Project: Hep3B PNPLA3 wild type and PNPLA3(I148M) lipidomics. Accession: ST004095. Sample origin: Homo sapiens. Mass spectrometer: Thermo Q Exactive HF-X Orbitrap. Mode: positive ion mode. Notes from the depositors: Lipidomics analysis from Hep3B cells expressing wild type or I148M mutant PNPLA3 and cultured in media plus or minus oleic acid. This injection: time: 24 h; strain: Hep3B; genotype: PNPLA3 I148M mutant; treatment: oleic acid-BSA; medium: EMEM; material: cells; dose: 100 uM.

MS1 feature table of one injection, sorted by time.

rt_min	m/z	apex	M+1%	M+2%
21.60	975.912	2.8e6	-	-
21.60	438.379	1.2e6	-	-
21.60	226.714	1.1e6	-	-
21.62	989.847	2.0e6	83	-
21.62	955.796	1.6e6	-	-
21.62	701.655	1.2e6	-	-
21.62	662.616	1.1e6	-	-
21.62	639.582	1.1e6	-	-
21.62	600.467	9.7e5	-	-
21.62	226.958	9.0e5	-	-
21.63	927.776	6.0e6	65	24
21.63	683.608	4.4e6	-	-
21.63	949.897	3.3e6	-	-
21.63	914.879	2.9e6	-	-
21.63	898.926	2.8e6	-	-
21.63	1826.628	2.5e6	135	100
21.63	1801.620	2.4e6	-	-
21.63	915.895	1.9e6	-	-
21.63	717.614	1.2e6	-	-
21.63	226.964	1.1e6	-	-
21.63	713.655	1.0e6	-	-
21.64	967.879	2.1e6	-	-
21.64	899.914	2.0e6	-	-
21.64	683.657	1.8e6	-	-
21.64	226.708	1.3e6	-	-
21.64	1048.929	1.2e6	-	-
21.64	701.583	9.4e5	-	-
21.64	702.536	9.4e5	-	-
21.66	1020.897	1.5e6	66	-
21.66	877.805	1.4e6	-	-
21.66	850.785	1.1e6	-	-
21.66	760.582	1.1e6	-	-
21.67	901.762	5.1e6	64	-
21.67	922.874	4.3e6	50	-
21.67	657.593	3.5e6	55	-
21.67	1022.911	2.4e6	67	-
21.67	889.538	1.7e6	-	-
21.67	704.631	1.6e6	-	-
21.67	874.231	1.5e6	-	-
21.67	852.800	1.5e6	-	-
21.67	1000.909	1.3e6	-	-
21.67	220.204	9.9e5	-	-
21.69	745.656	7.4e6	-	-
21.69	551.503	4.5e6	39	-
21.69	758.681	3.9e6	75	-
21.69	383.367	3.4e6	-	-
21.69	663.608	2.6e6	-	-
21.69	391.284	1.1e6	-	-
21.69	313.143	8.0e5	-	-
21.71	680.634	2.8e6	-	-
21.71	1332.235	2.6e6	-	-
21.71	1354.303	1.1e6	-	-
21.71	1028.916	8.9e5	-	-
21.72	674.672	4.1e6	-	-
21.72	1352.294	1.2e6	-	-
21.74	1309.252	7.2e6	95	65
21.74	245.226	2.9e6	-	-
21.74	205.195	2.5e6	-	-
21.74	235.242	2.4e6	-	-
21.74	219.760	2.3e6	-	-
21.74	271.242	1.8e6	-	-
21.74	219.649	1.6e6	-	-
21.74	386.377	1.6e6	-	-
21.74	219.872	1.3e6	-	-
21.74	658.651	1.2e6	-	-
21.75	273.257	7.6e6	22	-
21.75	247.242	7.5e6	25	-
21.75	201.164	6.7e6	18	-
21.75	233.226	6.5e6	24	-
21.75	203.179	6.4e6	20	-
21.75	313.289	5.9e6	-	-
21.75	219.211	5.4e6	21	-
21.75	217.195	4.6e6	-	-
21.75	261.257	4.3e6	-	-
21.75	214.351	3.6e6	-	-
21.75	651.607	3.0e6	-	-
21.75	221.226	2.3e6	-	-
21.75	652.611	2.2e6	-	-
21.75	327.304	2.1e6	-	-
21.75	737.696	1.9e6	-	-
21.75	207.211	1.5e6	-	-
21.75	724.660	1.5e6	-	-
21.75	302.793	1.2e6	-	-
21.75	231.211	1.2e6	-	-
21.75	241.195	1.1e6	-	-
21.77	229.195	7.5e6	16	-
21.77	371.434	4.0e6	-	-
21.77	218.978	3.4e6	-	-
21.77	218.866	2.8e6	51	-
21.77	299.273	2.8e6	-	-
21.77	673.588	2.7e6	52	-
21.77	219.089	2.5e6	-	-
21.77	285.257	2.5e6	-	-
21.77	255.210	2.4e6	-	-
21.77	1060.927	2.1e6	63	-
21.77	368.280	1.4e6	-	-
21.77	330.054	1.1e6	-	-
21.78	367.286	4.0e6	-	-
21.78	218.984	1.5e6	-	-
21.78	1306.332	1.5e6	-	-
21.78	372.446	1.1e6	-	-
21.78	681.483	1.0e6	-	-
21.80	663.453	4.4e6	46	-
21.80	1324.180	3.4e6	128	-
21.80	982.878	1.0e6	-	-
21.80	689.563	8.4e5	-	-
21.81	998.911	4.3e6	83	-
21.81	420.319	1.2e6	-	-
21.81	930.849	9.5e5	-	-
21.81	672.525	6.8e5	-	-
21.83	1943.820	7.9e6	147	-
21.83	1333.249	3.1e6	102	53
21.83	273.185	1.1e6	-	-
21.83	647.598	6.6e5	-	-
21.84	1300.262	3.9e6	100	-
21.84	680.480	2.0e6	-	-
21.84	760.673	1.5e6	-	-
21.84	725.613	1.3e6	-	-
21.84	1027.913	1.3e6	-	-
21.84	852.799	8.6e5	-	-
21.84	890.852	8.0e5	-	-
21.84	663.640	5.9e5	-	-
21.84	565.566	5.9e5	-	-
21.85	682.654	7.8e6	32	-
21.85	1896.748	3.6e6	125	88
21.85	301.289	3.0e6	-	-
21.85	993.934	1.5e6	-	-
21.85	1005.857	1.2e6	-	-
21.87	1034.910	8.0e6	72	-
21.87	1931.817	6.7e6	130	-
21.87	729.656	3.2e6	53	-
21.87	1272.155	3.0e6	105	-
21.87	210.306	2.4e6	-	-
21.87	1996.852	2.1e6	68	-
21.87	725.688	1.8e6	63	-
21.87	1290.210	1.8e6	105	-
21.87	210.417	1.7e6	-	-
21.87	864.838	1.6e6	-	-
21.87	391.283	1.6e6	-	-
21.88	751.636	5.9e6	45	-
21.88	1475.329	3.1e6	132	58
21.88	1088.958	1.2e6	-	-
21.90	1008.894	6.1e6	69	-
21.90	1412.299	2.4e6	-	-
21.90	719.649	1.4e6	-	-
21.90	713.655	9.2e5	-	-
21.90	639.582	8.8e5	-	-
21.90	512.416	8.8e5	-	-
21.91	1007.840	7.4e6	66	29
21.91	1015.933	6.7e6	-	-
21.91	1028.958	4.4e6	54	-
21.91	1715.559	4.2e6	110	-
21.91	1027.937	3.6e6	-	-
21.91	978.902	3.0e6	-	-
21.91	997.053	2.6e6	-	-
21.91	246.723	2.2e6	-	-
21.91	1026.941	2.1e6	-	-
21.91	246.730	1.7e6	-	-
21.91	246.974	1.2e6	-	-
21.91	631.566	1.1e6	-	-
21.91	512.301	7.2e5	-	-
21.93	996.031	4.2e6	-	-
21.93	979.892	1.3e6	-	-
21.93	384.326	1.3e6	-	-
21.93	701.655	1.2e6	-	-
21.93	556.442	1.2e6	-	-
21.93	246.981	1.1e6	-	-
21.93	218.211	8.8e5	-	-
21.93	204.098	8.2e5	-	-
21.95	969.887	1.7e6	62	-
21.95	1935.735	1.6e6	-	-
21.95	214.349	1.6e6	-	-
21.95	659.598	1.6e6	-	-
21.95	240.226	1.1e6	-	-
21.95	702.538	1.1e6	-	-
21.95	701.582	1.0e6	-	-
21.95	302.789	1.0e6	-	-
21.95	240.470	9.8e5	-	-
21.96	577.519	7.0e6	48	-
21.96	961.805	2.6e6	-	-
21.96	1909.716	1.9e6	-	-
21.96	570.457	1.7e6	-	-
21.96	240.219	1.5e6	-	-
21.96	1335.265	1.4e6	-	-
21.96	658.510	1.3e6	-	-
21.96	703.655	1.2e6	-	-
21.96	452.394	1.2e6	-	-
21.96	240.477	1.0e6	-	-
21.96	584.473	1.0e6	-	-
21.96	971.695	8.7e5	-	-
21.96	496.421	8.6e5	-	-
21.97	952.247	3.5e6	-	-
21.97	969.661	3.5e6	-	-
21.97	953.236	2.7e6	-	-
21.97	970.678	2.4e6	-	-
21.97	1310.255	2.0e6	-	-
21.97	633.582	1.9e6	35	-
21.97	700.606	1.8e6	-	-
21.97	1076.966	1.0e6	-	-
21.97	394.353	8.4e5	-	-
